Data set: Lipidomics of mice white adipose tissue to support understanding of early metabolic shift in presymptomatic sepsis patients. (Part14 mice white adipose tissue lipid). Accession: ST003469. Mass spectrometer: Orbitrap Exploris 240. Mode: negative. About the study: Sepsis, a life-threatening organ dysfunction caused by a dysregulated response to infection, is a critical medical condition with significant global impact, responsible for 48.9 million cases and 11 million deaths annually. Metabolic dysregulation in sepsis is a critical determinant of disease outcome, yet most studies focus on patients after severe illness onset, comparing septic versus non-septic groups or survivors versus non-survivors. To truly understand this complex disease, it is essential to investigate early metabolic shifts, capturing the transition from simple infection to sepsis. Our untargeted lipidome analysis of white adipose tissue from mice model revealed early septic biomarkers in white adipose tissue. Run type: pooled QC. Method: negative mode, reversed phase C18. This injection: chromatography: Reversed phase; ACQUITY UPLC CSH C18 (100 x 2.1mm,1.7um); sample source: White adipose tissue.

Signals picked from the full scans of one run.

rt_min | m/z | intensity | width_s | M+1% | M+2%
13.71 | 1291.169 | 1.3e6 | 10 | 73 | -
13.71 | 1325.103 | 1.2e6 | 5 | 65 | -
13.71 | 1289.173 | 1.0e6 | 14 | - | -
13.71 | 1324.107 | 8.9e5 | 5 | - | -
13.71 | 1385.162 | 3.6e5 | 10 | - | -
13.72 | 844.651 | 7.4e5 | 4 | 75 | -
13.72 | 860.638 | 5.2e5 | 8 | 64 | -
13.72 | 754.575 | 5.0e5 | 5 | - | -
13.72 | 886.653 | 4.7e5 | 5 | - | -
13.73 | 1009.130 | 1.8e6 | 11 | - | -
13.73 | 1012.128 | 8.5e5 | 9 | 66 | -
13.73 | 1271.225 | 7.1e5 | 7 | - | -
13.73 | 1372.145 | 6.8e5 | 6 | 63 | -
13.73 | 1104.179 | 4.9e5 | 4 | - | -
13.73 | 1146.185 | 4.1e5 | 9 | - | -
13.74 | 1328.195 | 1.7e6 | 21 | - | -
13.74 | 1205.060 | 1.7e6 | 5 | 96 | 107
13.74 | 1296.110 | 1.3e6 | 5 | 113 | 72
13.74 | 1295.108 | 9.5e5 | 6 | - | -
13.74 | 1251.065 | 8.5e5 | 5 | 113 | -
13.74 | 1330.194 | 6.6e5 | 16 | 48 | -
13.74 | 1084.148 | 5.4e5 | 5 | - | -
13.74 | 683.527 | 4.9e5 | 3 | - | -
13.74 | 1065.221 | 3.8e5 | 4 | - | -
13.74 | 1070.096 | 3.5e5 | 12 | - | -
13.75 | 1087.217 | 1.0e6 | 5 | 67 | 40
13.75 | 1085.217 | 9.1e5 | 8 | 103 | -
13.75 | 1066.224 | 4.5e5 | 3 | - | -
13.75 | 1383.076 | 3.4e5 | 3 | 109 | -
13.77 | 1338.069 | 8.8e5 | 6 | 94 | 96
13.77 | 977.231 | 7.1e5 | 5 | 71 | 67
13.77 | 1305.209 | 4.7e5 | 14 | - | -
13.77 | 835.188 | 3.6e5 | 3 | - | -
13.78 | 969.228 | 2.2e6 | 4 | 76 | 54
13.78 | 968.227 | 2.1e6 | 3 | - | -
13.78 | 861.184 | 1.7e6 | 5 | 78 | 60
13.78 | 1191.098 | 9.9e5 | 14 | - | -
13.78 | 661.110 | 8.3e5 | 5 | 61 | 40
13.78 | 1026.246 | 6.6e5 | 6 | 90 | 58
13.78 | 1042.123 | 6.3e5 | 3 | 56 | -
13.78 | 1337.068 | 6.1e5 | 6 | - | -
13.78 | 1323.307 | 4.3e5 | 4 | 129 | -
13.78 | 1174.205 | 3.9e5 | 5 | - | -
13.78 | 834.190 | 3.4e5 | 4 | - | -
13.79 | 521.083 | 2.2e6 | 5 | 49 | 31
13.79 | 1192.098 | 1.2e6 | 10 | 104 | 73
13.79 | 1050.151 | 6.8e5 | 5 | 97 | 81
13.79 | 235.926 | 5.6e5 | 14 | - | -
13.79 | 1040.124 | 4.0e5 | 4 | - | -
13.79 | 1059.042 | 3.5e5 | 8 | - | -
13.80 | 709.543 | 3.9e5 | 4 | - | -
13.81 | 878.126 | 1.2e6 | 4 | - | -
13.81 | 1427.118 | 1.1e6 | 19 | - | -
13.81 | 1203.282 | 8.1e5 | 4 | 110 | -
13.81 | 206.973 | 7.4e5 | 16 | - | -
13.81 | 1381.219 | 7.0e5 | 14 | 82 | -
13.81 | 1432.117 | 6.8e5 | 13 | - | -
13.81 | 1379.219 | 6.7e5 | 15 | - | -
13.81 | 249.978 | 6.5e5 | 18 | - | -
13.81 | 1303.209 | 6.2e5 | 15 | - | -
13.81 | 787.074 | 4.9e5 | 4 | 66 | 84
13.82 | 1039.215 | 3.3e6 | 6 | 104 | 100
13.82 | 1323.107 | 1.4e6 | 3 | 103 | -
13.82 | 1077.187 | 5.7e5 | 5 | 66 | 54
13.82 | 880.126 | 5.2e5 | 5 | - | -
13.82 | 1076.191 | 4.1e5 | 4 | - | -
13.82 | 1339.258 | 3.4e5 | 12 | - | -
13.82 | 1174.111 | 3.3e5 | 3 | - | -
13.83 | 1069.278 | 9.5e5 | 3 | 72 | 72
13.83 | 772.585 | 4.9e5 | 5 | 59 | -
13.84 | 1101.255 | 3.6e6 | 4 | 97 | 95
13.84 | 1091.221 | 2.8e6 | 4 | 105 | -
13.84 | 567.088 | 2.7e6 | 5 | 46 | -
13.84 | 1010.131 | 1.2e6 | 5 | 101 | -
13.84 | 1009.130 | 1.1e6 | 6 | - | -
13.84 | 638.573 | 8.1e5 | 4 | 47 | -
13.84 | 710.630 | 5.7e5 | 4 | 51 | -
13.84 | 1390.004 | 5.7e5 | 5 | 79 | 67
13.84 | 1400.029 | 4.4e5 | 4 | 110 | 63
13.84 | 1389.004 | 3.9e5 | 5 | - | -
13.84 | 1114.228 | 3.9e5 | 3 | - | -
13.84 | 1024.185 | 3.6e5 | 5 | - | -
13.84 | 1379.108 | 3.5e5 | 5 | 135 | -
13.84 | 570.086 | 3.4e5 | 3 | - | -
13.85 | 1169.237 | 3.1e6 | 4 | 102 | -
13.85 | 461.116 | 2.5e6 | 4 | 40 | 28
13.85 | 1172.237 | 2.1e6 | 4 | - | -
13.85 | 893.155 | 1.2e6 | 4 | 90 | 82
13.85 | 1055.047 | 8.0e5 | 8 | - | -
13.85 | 972.189 | 6.0e5 | 3 | - | -
13.85 | 1144.130 | 4.3e5 | 4 | - | -
13.85 | 1185.325 | 4.0e5 | 4 | 93 | -
13.86 | 1145.094 | 2.9e6 | 11 | 103 | -
13.86 | 694.599 | 2.3e6 | 4 | 52 | -
13.86 | 803.105 | 1.7e6 | 5 | 81 | 76
13.86 | 854.672 | 9.1e5 | 5 | 47 | -
13.86 | 1056.048 | 8.9e5 | 8 | 88 | 68
13.86 | 859.690 | 8.5e5 | 5 | 58 | -
13.86 | 1173.223 | 7.6e5 | 4 | - | -
13.86 | 1187.325 | 4.6e5 | 5 | - | -
